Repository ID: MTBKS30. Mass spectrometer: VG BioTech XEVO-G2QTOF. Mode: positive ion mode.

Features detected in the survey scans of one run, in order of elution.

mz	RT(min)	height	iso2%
277.031	1.48	2.7e2	-
269.148	1.48	2.0e2	-
163.942	1.48	1.7e2	-
97.027	1.48	1.5e2	-
204.090	1.48	1.4e2	-
159.960	1.49	1.3e2	-
186.112	1.49	1.6e2	-
204.084	1.49	1.2e2	-
291.950	1.49	4.2e2	-
241.156	1.49	1.9e2	-
107.952	1.49	1.1e2	-
157.013	1.49	4.5e2	-
160.112	1.49	2.3e2	-
147.025	1.49	2.2e2	-
393.984	1.49	2.0e2	-
221.096	1.49	1.2e2	-
263.015	1.49	1.1e2	-
305.965	1.49	1.1e2	-
158.042	1.50	1.5e2	-
202.951	1.50	1.5e2	-
131.052	1.50	1.2e2	-
144.101	1.50	4.6e2	-
111.007	1.50	2.6e2	-
139.965	1.50	1.4e2	-
147.030	1.51	2.3e2	-
138.056	1.51	1.1e2	-
113.964	1.51	2.5e2	-
229.160	1.51	1.9e2	-
158.047	1.51	1.4e2	-
282.122	1.51	1.7e2	-
242.989	1.51	1.1e2	-
151.034	1.51	1.6e2	-
184.985	1.51	1.1e2	-
188.096	1.52	3.8e2	-
176.091	1.52	2.3e2	-
175.022	1.52	1.8e2	-
186.947	1.52	1.2e2	-
381.079	1.52	2.1e2	-
98.983	1.52	1.9e2	-
182.982	1.52	1.6e2	-
275.992	1.52	1.6e2	-
127.038	1.52	1.5e2	-
162.071	1.52	1.4e2	-
184.981	1.52	1.3e2	-
172.062	1.53	2.7e2	-
144.103	1.53	2.3e2	-
163.938	1.53	1.3e2	-
131.055	1.53	1.3e2	-
190.072	1.53	3.5e2	-
174.078	1.53	1.5e2	-
132.140	1.53	1.4e2	-
142.088	1.53	1.4e2	-
664.115	1.53	1.2e2	-
229.154	1.53	4.4e2	-
428.036	1.53	1.9e2	-
144.065	1.53	1.5e2	-
282.111	1.53	1.2e2	-
160.101	1.54	2.8e2	-
147.027	1.54	1.9e2	-
344.092	1.54	3.1e2	-
206.015	1.54	2.5e2	-
176.092	1.54	2.1e2	-
201.955	1.55	2.5e2	-
175.023	1.55	1.9e2	-
120.064	1.55	1.9e2	-
664.125	1.55	1.6e2	-
242.981	1.55	1.7e2	-
146.165	1.55	1.5e2	-
294.189	1.57	3.0e2	-
284.132	1.57	1.5e2	-
202.949	1.57	1.3e2	-
291.949	1.57	3.3e2	-
118.943	1.57	1.6e2	-
113.964	1.57	1.5e2	-
241.163	1.57	1.5e2	-
176.089	1.57	1.4e2	-
148.099	1.57	1.1e2	-
147.076	1.57	2.3e2	-
123.056	1.57	2.7e2	-
277.033	1.57	2.2e2	-
204.086	1.57	2.1e2	-
332.562	1.57	2.1e2	-
117.934	1.57	1.3e2	-
165.055	1.58	1.3e2	-
184.987	1.58	1.2e2	-
98.983	1.58	2.1e2	-
111.008	1.58	2.0e2	-
211.962	1.58	1.9e2	-
361.963	1.58	1.5e2	-
428.041	1.58	1.5e2	-
148.060	1.59	3.6e2	-
153.040	1.59	1.9e2	-
228.961	1.59	1.8e2	-
428.033	1.59	1.4e2	-
381.076	1.59	1.2e2	-
113.961	1.59	2.2e2	-
256.126	1.60	1.2e2	-
287.980	1.60	1.1e2	-
219.049	1.60	1.4e2	-
346.122	1.60	1.2e2	-
160.108	1.63	3.8e2	-
171.028	1.63	1.3e2	-
132.140	1.63	1.2e2	-
130.009	1.63	1.1e2	-
229.973	1.63	1.1e2	-
107.951	1.63	1.1e2	-
256.962	1.64	1.7e2	-
176.094	1.64	1.5e2	-
143.957	1.64	1.5e2	-
344.093	1.65	4.2e2	-
135.946	1.65	3.0e2	-
127.039	1.65	2.2e2	-
146.163	1.65	2.1e2	-
204.090	1.65	1.2e2	-
172.061	1.65	3.9e2	-
251.144	1.65	2.2e2	-
163.943	1.65	1.6e2	-
85.027	1.65	1.1e2	-
139.003	1.66	2.3e2	-
201.952	1.66	2.0e2	-
211.961	1.66	1.4e2	-
202.949	1.66	1.1e2	-
332.135	1.66	3.4e2	-
241.155	1.66	2.9e2	-
160.104	1.66	2.7e2	-
114.055	1.66	1.1e2	-
166.089	1.66	1.1e2	-
98.985	1.67	1.5e2	-
284.133	1.67	1.4e2	-
256.958	1.67	1.5e2	-
291.955	1.67	1.4e2	-
117.934	1.67	1.2e2	-
202.953	1.68	1.7e2	-
381.083	1.68	1.5e2	-
186.957	1.68	4.4e2	-
153.039	1.68	2.1e2	-
163.939	1.68	1.7e2	-
201.958	1.68	1.8e2	-
160.109	1.68	1.8e2	-
228.020	1.68	1.3e2	-
176.089	1.68	1.2e2	-
182.987	1.69	2.2e2	-
147.077	1.69	1.5e2	-
156.966	1.69	1.4e2	-
113.102	1.69	1.5e2	-
158.116	1.69	1.4e2	-
344.088	1.69	3.1e2	-
293.030	1.69	1.3e2	-
206.009	1.70	1.7e2	-
113.960	1.70	1.5e2	-
145.929	1.70	1.2e2	-
148.065	1.71	1.7e2	-
189.037	1.71	1.2e2	-
139.038	1.71	1.1e2	-
148.056	1.73	2.4e2	-
228.027	1.73	1.6e2	-
102.055	1.73	1.2e2	-
227.138	1.73	2.1e2	-
259.062	1.73	1.9e2	-
153.127	1.73	1.3e2	-
204.088	1.73	1.2e2	-
172.068	1.73	1.2e2	-
113.964	1.74	1.7e2	-
127.039	1.74	1.5e2	-
116.071	1.74	1.5e2	-
219.050	1.74	1.4e2	-
85.027	1.74	1.3e2	-
278.124	1.74	1.2e2	-
277.069	1.75	4.7e2	-
101.023	1.76	3.3e2	-
159.030	1.76	2.3e2	-
376.195	1.76	2.3e2	-
202.068	1.76	1.2e2	-
123.043	1.79	1.9e2	-
242.073	1.79	1.3e2	-
132.137	1.79	1.2e2	-
158.117	1.80	3.2e2	-
242.060	1.80	2.2e2	-
307.083	1.80	2.1e2	-
142.124	1.80	2.0e2	-
201.039	1.80	1.7e2	-
221.090	1.81	4.3e2	-
418.205	1.81	3.3e2	-
142.121	1.81	2.3e2	-
242.154	1.82	2.1e2	-
227.143	1.82	1.7e2	-
176.092	1.83	3.0e2	-
93.069	1.83	2.4e2	-
170.044	1.83	2.2e2	-
308.272	1.83	1.4e2	-
259.069	1.83	1.3e2	-
145.044	1.83	1.1e2	-
416.191	1.84	3.4e2	-
329.128	1.84	1.6e2	-
156.966	1.85	1.4e2	-
550.192	1.85	1.2e2	-
133.048	1.85	1.1e2	-
415.207	1.86	3.9e2	-
388.193	1.86	2.5e2	-
448.214	1.86	1.3e2	-
